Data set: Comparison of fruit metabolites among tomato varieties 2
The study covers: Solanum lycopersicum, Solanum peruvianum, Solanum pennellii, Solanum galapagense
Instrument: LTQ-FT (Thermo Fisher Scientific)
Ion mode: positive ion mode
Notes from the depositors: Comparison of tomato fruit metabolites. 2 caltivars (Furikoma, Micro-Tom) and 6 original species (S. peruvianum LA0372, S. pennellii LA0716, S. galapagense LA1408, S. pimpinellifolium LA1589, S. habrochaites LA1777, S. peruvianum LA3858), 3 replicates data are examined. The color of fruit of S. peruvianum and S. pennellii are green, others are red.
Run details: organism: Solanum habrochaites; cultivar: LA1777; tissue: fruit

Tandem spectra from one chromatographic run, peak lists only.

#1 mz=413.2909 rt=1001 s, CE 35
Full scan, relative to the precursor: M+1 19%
163.1264 100
187.1121 3
207.1583 82
236.2378 4
237.0532 11
251.2485 7
267.1342 2
279.1683 2
280.8384 5
301.1354 5
313.0575 3
315.2852 8
317.2943 7
321.0059 6
323.1518 5
325.2452 6
335.2726 3
339.0445 4
344.9699 28
348.9143 2
353.0285 6
359.3020 12
361.6943 3
367.2079 9
369.6733 6
371.1496 2
377.0603 4
380.3844 5
381.1810 3
382.2071 10
387.6657 2
390.1322 3
390.9314 4
395.2559 39
396.3310 3
403.9004 24

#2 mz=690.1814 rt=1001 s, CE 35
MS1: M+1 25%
199.0493 3
211.0518 8
223.0666 5
225.0711 7
231.0653 8
266.0065 4
274.1797 10
294.0560 81
327.0693 8
368.9210 14
395.2479 3
423.0674 100
434.8074 6
453.0321 4
480.1108 5
498.0474 77
560.5020 2
561.1265 14
600.2634 2
615.1174 31
618.2083 6
619.2990 2
633.2963 3
661.3858 3
671.2938 6
672.2462 10
673.1441 4

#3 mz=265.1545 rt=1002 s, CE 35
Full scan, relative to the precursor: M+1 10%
114.1295 11
115.0877 8
152.1653 7
177.0948 68
206.1239 20
248.1323 100
256.2947 5

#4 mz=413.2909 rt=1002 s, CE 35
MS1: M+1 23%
145.1854 5
163.1257 100
190.0384 3
236.9563 7
247.1535 4
251.0229 4
295.8304 4
301.1260 5
308.1584 3
315.8347 26
316.8138 27
321.0835 13
331.8090 6
342.3240 3
343.3025 6
344.0394 12
344.9827 13
348.0660 3
360.1788 3
370.2424 3
376.0889 3
377.1598 9
380.8004 5
382.2393 5
385.9167 2
389.9391 2
395.1567 51
395.9106 4
402.7585 4
403.7328 14

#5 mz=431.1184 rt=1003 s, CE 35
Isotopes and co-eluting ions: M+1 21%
182.9803 4
194.1700 4
225.0529 7
233.2106 5
243.0056 8
246.8691 3
255.0230 36
284.2264 8
291.1801 4
311.2423 3
321.1318 36
324.9374 3
329.1985 8
334.7528 29
338.3486 8
339.1204 65
341.3984 5
343.8276 5
348.2944 4
349.0739 6
357.3349 30
366.1425 13
372.1365 6
385.1425 4
387.3166 8
389.9505 3
393.3616 21
395.1940 4
396.1759 8
403.2266 3
409.0241 27
411.3385 4
412.3288 14
413.0286 100
414.9106 20
422.4500 17

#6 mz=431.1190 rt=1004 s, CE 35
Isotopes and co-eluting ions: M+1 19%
163.0156 34
165.8951 5
178.0147 3
188.9801 4
219.2297 5
226.2822 5
242.2281 3
254.9075 55
268.1564 4
282.2389 5
297.7909 6
300.1997 4
311.2303 9
312.9716 8
321.0215 7
327.0419 4
329.6520 10
334.8219 17
339.1340 45
350.2072 6
366.8798 21
385.4330 17
386.3459 9
387.8140 4
395.2438 9
395.9448 6
399.7056 5
400.7762 3
403.0948 5
404.2426 6
407.9889 14
413.0605 100
414.8621 13
416.8181 5
422.2655 17
423.2362 4

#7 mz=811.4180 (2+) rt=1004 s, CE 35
666.1614 9
666.9697 3
671.5517 2
680.2053 35
680.9179 13
722.9030 14
727.6373 2
728.3863 2
736.9291 100
737.9140 5
788.2887 11
789.0163 5
793.4368 4
794.0465 6
994.4221 3
995.4595 2
1065.6062 4
1066.4080 5
1067.4202 3
1164.5554 10
1165.4749 14
1166.3845 5
1221.6152 3
1222.5728 7
1223.5947 3

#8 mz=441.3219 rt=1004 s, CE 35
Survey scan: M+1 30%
216.1940 10
235.2349 9
260.2716 7
264.0539 7
269.0504 5
270.2080 7
292.2470 5
307.2366 9
315.8539 6
321.9636 9
323.1027 5
334.8078 16
343.4140 19
344.7460 85
345.7554 12
351.4052 19
354.1195 7
355.1354 6
359.8997 100
360.7894 32
367.2607 10
374.2472 17
376.3045 10
381.2666 12
382.8190 8
387.9133 7
395.0623 6
413.2014 12
417.2152 8
418.3313 13
423.1472 91
424.4639 87
425.2559 24
429.1701 5
432.0052 73
432.8757 15

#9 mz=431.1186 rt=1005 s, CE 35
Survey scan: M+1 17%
145.1017 10
163.1413 100
199.1475 10
204.1945 6
205.1982 7
222.1289 5
227.1046 8
243.3030 11
251.1522 15
254.9999 55
268.8783 6
284.1245 7
315.9200 10
320.9695 32
324.9969 5
334.6694 6
339.1974 100
344.3209 5
349.4220 4
357.3456 12
358.0793 11
366.3317 7
367.1419 5
374.3045 7
376.4452 5
384.8810 13
387.2244 5
393.2272 8
395.1272 9
399.6587 10
400.9429 12
413.2629 77
415.0569 24
421.7386 56
422.3720 19
423.2388 10

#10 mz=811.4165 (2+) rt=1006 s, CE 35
308.2050 3
456.1951 2
666.2061 12
666.8099 4
680.3500 64
681.3687 6
722.8314 13
723.6439 4
728.1749 8
736.7459 100
737.4946 34
788.4642 23
793.0804 3
793.7133 7
794.5274 5
801.8903 4
994.3301 2
995.5305 4
1065.3160 5
1066.4490 8
1164.6389 12
1165.5695 16
1166.5991 6
1221.5153 4
1222.5015 8
1223.5343 4

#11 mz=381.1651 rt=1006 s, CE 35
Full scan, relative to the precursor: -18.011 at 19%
163.1356 3
249.1356 6
250.1638 21
251.1480 46
293.0437 64
311.9978 31
312.9836 100
363.1831 29
364.1697 71

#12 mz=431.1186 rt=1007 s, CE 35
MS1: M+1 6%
205.1323 10
224.8329 21
227.2149 12
255.2049 76
281.1760 11
292.0409 10
313.9767 8
321.1191 21
334.9770 19
339.0100 28
342.1314 8
343.8571 24
357.3946 9
359.1020 15
359.8681 15
362.2587 26
365.8084 17
372.3801 25
374.2228 11
385.2301 11
386.1593 26
387.6717 13
389.1073 8
390.2552 11
395.2388 23
396.3022 15
400.8525 37
403.2378 7
408.2458 10
408.9207 8
412.9726 77
414.0811 64
414.7799 67
421.5100 100
422.3520 90
423.1394 13

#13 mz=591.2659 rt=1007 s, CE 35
176.0316 7
195.1545 5
308.8977 9
310.3524 5
319.1003 5
345.7009 4
358.1834 5
381.1437 5
409.8066 8
410.9072 14
428.0657 22
429.1796 100
441.8812 6
456.8682 9
473.1288 7
473.8909 4
486.0086 9
492.9161 12
498.0947 12
499.1450 7
501.4390 7
504.2409 22
510.3082 5
515.4859 4
518.4033 6
521.0291 6
526.6666 10
528.6652 5
540.5771 7
544.9540 7
547.2927 26
559.2952 9
573.1702 51
575.5562 18
581.9811 14
582.6257 8

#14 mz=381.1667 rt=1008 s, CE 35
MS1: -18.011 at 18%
163.1324 3
249.0718 5
250.1317 21
251.2507 46
293.0558 66
312.0415 35
312.9588 100
363.1418 36
364.1145 79

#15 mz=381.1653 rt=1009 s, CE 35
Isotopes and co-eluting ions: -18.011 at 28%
163.0974 3
249.0959 5
250.1183 14
251.1997 39
293.0546 52
311.9977 28
312.9807 100
363.1273 27
364.1377 66

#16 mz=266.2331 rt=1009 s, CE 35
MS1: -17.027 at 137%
97.9931 2
153.0957 5
166.1834 9
167.0655 5
174.1397 6
175.2039 2
177.0094 7
178.1412 37
200.2372 4
202.0490 49
206.1558 3
207.2056 11
217.9017 2
220.1031 7
222.1502 5
238.0818 100
238.9849 8
248.1086 30
249.2564 69
251.1068 3
256.9648 10
257.7251 9

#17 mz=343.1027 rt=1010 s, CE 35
132.9795 4
156.0163 8
163.1180 21
179.0555 11
181.0927 12
199.0977 4
209.8122 3
219.0873 8
227.2376 9
234.9328 4
252.1862 6
253.1956 8
261.3022 20
274.1621 22
274.9413 19
276.1475 9
279.1192 7
280.3168 10
281.2242 10
283.3138 14
289.1075 7
289.9701 5
297.0082 37
298.1644 73
306.9257 14
313.1795 9
314.1721 14
315.0696 7
315.9860 20
316.7177 13
319.8682 4
324.9274 100
330.7873 7
334.1059 35
334.9802 12
336.1146 4

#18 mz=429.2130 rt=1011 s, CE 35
209.1047 10
236.2537 6
243.0933 13
266.2395 17
267.2793 21
290.6912 8
297.1606 15
305.1942 13
309.3112 12
323.1313 21
328.2022 34
332.7217 15
339.0901 6
342.2221 6
344.7582 9
354.8149 9
357.1072 14
365.4096 10
367.3045 12
374.3760 19
375.2166 16
382.3089 19
383.1044 22
385.0393 28
385.7956 8
391.3272 22
393.1824 6
397.7475 15
399.0463 22
400.9113 7
405.9839 18
411.2976 100
412.3292 21
413.7763 13
420.3008 21
420.9971 10

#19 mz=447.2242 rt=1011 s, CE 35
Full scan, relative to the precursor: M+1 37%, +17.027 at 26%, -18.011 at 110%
195.0739 6
229.1954 17
246.0806 5
250.1076 9
267.2377 10
285.2052 7
328.7235 7
340.0825 17
342.4032 26
347.6705 7
351.4016 35
355.1533 14
358.2437 10
360.8162 9
382.4437 20
383.0583 12
387.1824 13
388.9858 7
400.4368 9
401.3575 20
402.9565 11
403.6870 12
409.1726 5
410.1510 8
412.1726 5
413.3185 16
414.0662 7
415.4142 8
420.3628 10
423.7384 18
424.7761 15
429.2656 78
430.3389 24
432.6861 18
435.9631 20
438.2612 100

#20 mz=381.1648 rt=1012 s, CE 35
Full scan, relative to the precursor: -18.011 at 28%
163.1871 3
249.2732 6
250.1555 16
251.2437 37
293.0674 59
311.9178 31
312.9581 100
363.1320 30
364.1417 68

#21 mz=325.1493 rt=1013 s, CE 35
145.0723 4
163.0847 51
181.1117 10
212.1201 3
213.2274 2
221.2798 3
268.1632 35
269.1962 100
271.1252 4
282.0421 4
283.0638 3
288.8596 9
307.0233 16
308.2012 19
315.9339 4

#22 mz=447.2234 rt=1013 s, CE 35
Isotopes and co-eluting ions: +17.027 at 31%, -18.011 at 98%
162.0765 6
178.0714 8
219.2729 8
233.1461 13
254.9052 16
265.2204 18
267.0890 12
274.9349 5
285.1213 22
297.2051 9
328.8918 6
342.1600 30
349.1808 23
350.9591 66
365.9807 53
367.0129 10
379.2688 5
382.9790 18
387.3674 21
391.1325 10
393.1236 7
401.1922 7
403.2529 6
405.0126 8
411.2390 11
414.3119 9
422.6760 9
423.8044 11
426.9345 12
429.2513 100
430.3899 13
431.2924 7
434.7266 18
435.8380 7
438.3829 80
439.3178 26

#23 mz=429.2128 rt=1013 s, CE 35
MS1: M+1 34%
171.1189 5
178.1196 6
248.0473 4
248.9855 19
249.9243 6
265.2928 5
267.1608 16
300.7777 4
310.8639 9
314.3394 3
322.8803 8
326.7979 7
331.2289 8
335.7198 7
340.3477 8
341.1468 6
347.8065 6
348.8716 13
358.1333 11
372.4566 5
379.7205 5
383.2859 12
385.2437 41
386.0674 7
388.3450 12
391.2707 6
394.3679 13
399.0355 7
407.2510 11
407.8694 5
411.0811 100
412.0809 7
412.8625 5
413.9271 9
416.9481 10
420.3387 15

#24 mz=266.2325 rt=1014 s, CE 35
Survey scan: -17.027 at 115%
166.0833 10
167.0586 7
174.0677 8
174.8315 2
177.0620 6
178.1792 11
186.2198 2
202.0432 63
203.0560 7
206.2266 2
207.2448 6
220.0801 6
223.2240 6
230.0989 3
237.9508 100
238.8435 2
248.1054 30
249.1902 26
251.2587 3

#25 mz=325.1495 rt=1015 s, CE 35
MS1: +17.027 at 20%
145.0927 5
163.1440 49
180.9855 10
221.1971 5
223.1402 3
261.0762 2
268.1554 40
269.1548 100
270.9247 3
277.1202 2
281.9375 5
282.9335 2
288.9361 9
306.9935 33
308.1157 37
316.3181 3

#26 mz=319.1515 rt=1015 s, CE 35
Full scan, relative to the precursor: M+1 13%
259.2585 3
277.1227 100
284.1640 69
301.1583 15
302.0768 18

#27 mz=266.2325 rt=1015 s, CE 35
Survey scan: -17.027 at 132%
138.0121 6
165.9939 7
167.0235 6
174.1502 4
176.9866 4
178.2059 8
195.1236 4
202.0505 46
203.1385 5
207.1877 4
210.1947 3
223.0342 6
225.1700 4
237.9399 100
239.0779 3
248.2465 12
249.1357 14
251.0621 4
255.2949 3

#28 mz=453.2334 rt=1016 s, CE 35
251.2790 2
261.1094 4
273.2672 12
291.1882 100
294.2135 2
306.2479 6
326.3461 5
335.0538 4
335.7970 17
336.8844 6
348.3014 6
349.3371 2
351.1064 2
355.3391 5
356.8147 18
372.2155 7
379.2523 5
385.2508 10
394.7215 2
403.6888 5
408.6938 3
416.8111 3
418.3674 2
422.1607 2
435.2145 13
436.3252 4
443.6905 13
444.3776 9

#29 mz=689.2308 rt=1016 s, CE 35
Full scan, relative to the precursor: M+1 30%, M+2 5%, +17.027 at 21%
328.3395 6
353.2070 6
380.0146 8
382.1718 8
418.1044 7
440.3694 8
469.1705 16
477.0038 6
513.2961 17
527.1526 35
548.4518 13
557.1407 24
564.4344 20
565.2715 11
573.3776 11
574.3472 13
578.0093 6
590.0527 10
600.3534 19
602.5759 9
607.8808 10
612.1768 6
614.0897 8
618.2726 82
625.0212 11
629.0285 8
633.3974 10
642.7023 8
645.3013 100
661.5201 38
662.2719 13
667.5447 14
671.2595 98
672.3270 54
673.3765 17
680.5284 7

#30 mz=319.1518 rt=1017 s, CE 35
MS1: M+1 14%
259.1845 2
277.1036 100
284.1555 70
301.1687 16
302.0666 17

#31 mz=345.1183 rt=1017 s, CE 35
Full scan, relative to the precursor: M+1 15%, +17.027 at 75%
154.1810 2
162.0091 2
182.9563 7
221.1576 2
241.0758 2
242.9494 3
249.0978 6
257.0971 2
277.1660 3
291.1291 4
299.7536 5
300.9643 13
307.6745 3
309.2549 5
314.8959 4
321.7172 5
327.0296 22
327.9756 15
330.0938 11
336.1627 100
336.7903 21

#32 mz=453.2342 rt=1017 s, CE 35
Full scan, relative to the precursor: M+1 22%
237.2879 22
238.8918 4
255.3192 5
265.2728 3
273.1956 8
280.7164 5
283.0782 3
291.1075 100
336.8474 4
348.3083 3
355.6947 5
356.8779 15
361.0822 4
375.4319 7
401.2566 3
417.4648 4
435.1664 11
444.2294 10
444.9799 5

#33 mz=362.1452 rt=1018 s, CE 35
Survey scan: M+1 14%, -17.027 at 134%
123.0670 23
165.1067 56
180.0928 28
183.0445 100
200.0801 13
207.1512 3
225.0212 6
231.1184 10
248.9742 62
266.9875 3
273.1476 8
291.0520 37
309.0907 41
327.1805 5
344.8067 59

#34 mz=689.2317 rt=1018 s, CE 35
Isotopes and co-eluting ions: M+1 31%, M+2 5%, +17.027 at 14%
274.3346 6
293.0164 5
307.3768 9
357.3423 5
380.3645 5
483.9149 11
497.2620 8
527.2609 15
539.4771 7
542.7322 6
559.1149 5
560.5247 5
561.2742 15
572.1113 7
573.2603 6
578.1760 13
584.3823 7
590.4837 10
591.5195 7
598.7540 6
600.4335 13
601.5673 19
615.3904 5
618.3093 69
622.8139 7
633.4886 7
635.1443 12
645.2184 22
653.2491 6
654.4150 19
661.1744 8
671.2964 100
672.4476 30
673.5818 5
675.3335 10
680.4003 7

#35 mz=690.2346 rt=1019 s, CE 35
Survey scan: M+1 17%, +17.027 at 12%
231.0112 20
274.0950 24
293.7310 15
294.3594 15
330.2423 13
336.0232 14
358.4103 12
368.9658 26
371.0043 13
421.0268 15
422.7349 21
423.4663 34
480.0399 13
497.9302 25
528.4503 17
552.3405 14
572.4908 27
579.0535 13
585.3325 16
601.3997 33
608.6819 21
615.1549 30
616.6058 17
618.3465 42
619.4827 48
633.9538 20
634.5555 29
635.4943 14
646.3453 69
653.4980 24
654.1238 13
661.2672 13
662.3841 22
671.3241 24
672.3163 75
673.4940 100

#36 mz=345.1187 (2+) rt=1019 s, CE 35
120.1603 2
123.1592 2
165.1748 6
183.0931 10
206.1560 2
219.4164 2
228.8663 2
231.2170 4
232.3469 2
249.1530 12
273.0200 4
275.1821 2
282.2220 6
291.2512 7
291.8563 4
293.7234 2
297.2014 2
300.8074 11
308.6058 9
315.1929 11
323.6691 8
327.0162 32
327.9194 9
331.1054 4
336.0771 100
336.9111 12
406.3068 3
446.1935 4
471.2606 3
617.3525 14
618.4604 3

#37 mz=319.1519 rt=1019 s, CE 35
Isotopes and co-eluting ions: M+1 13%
259.2332 2
277.1462 100
284.1639 73
301.1513 16
302.0866 18

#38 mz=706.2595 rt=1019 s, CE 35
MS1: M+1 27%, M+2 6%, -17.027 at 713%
231.0533 6
320.2487 22
351.4138 36
362.1075 33
383.3126 16
397.2048 9
415.3849 19
428.5040 20
507.0557 47
513.0085 39
514.3076 27
518.4409 13
522.4969 9
526.8360 34
527.4897 8
541.1216 11
544.3589 21
545.3021 18
573.3929 14
590.5080 26
593.3046 10
601.3228 15
607.6725 13
615.8836 51
622.2429 15
631.9903 56
644.3978 60
662.6072 31
669.3187 25
670.5524 20
675.1366 36
678.5287 33
688.1806 100

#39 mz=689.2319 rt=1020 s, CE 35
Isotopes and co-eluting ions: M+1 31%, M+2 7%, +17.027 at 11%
219.9838 5
286.3128 4
404.1688 3
421.1093 7
434.0897 3
470.1910 3
496.9702 4
527.0105 9
543.2408 10
560.6979 6
561.3449 12
572.0726 3
578.4113 18
584.0475 6
589.5048 10
590.2452 4
597.2339 10
599.3167 7
600.2521 23
601.1417 13
602.3956 5
615.4250 9
617.4954 15
618.3766 41
619.3331 10
627.6902 5
633.2417 40
645.0588 31
652.0436 3
653.2775 20
654.0949 11
661.3538 23
670.6367 41
671.4274 100
672.3885 83
673.4108 5

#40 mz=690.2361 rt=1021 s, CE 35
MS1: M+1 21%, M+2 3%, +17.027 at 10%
211.0782 6
225.0209 5
294.0394 19
380.3021 9
408.8770 5
422.9986 46
463.2203 4
498.0212 48
501.9548 5
503.2360 4
509.1533 5
513.9946 6
515.4651 8
516.9345 4
529.3507 5
543.4439 5
558.1813 8
560.9061 6
562.4191 9
565.8326 6
591.4159 9
601.2747 8
612.5688 9
614.0643 7
615.9998 5
617.9489 14
619.3006 52
644.1506 10
646.4326 18
654.1880 4
662.3644 12
668.7737 8
672.1819 100
673.2623 61
674.1607 7
679.9881 10
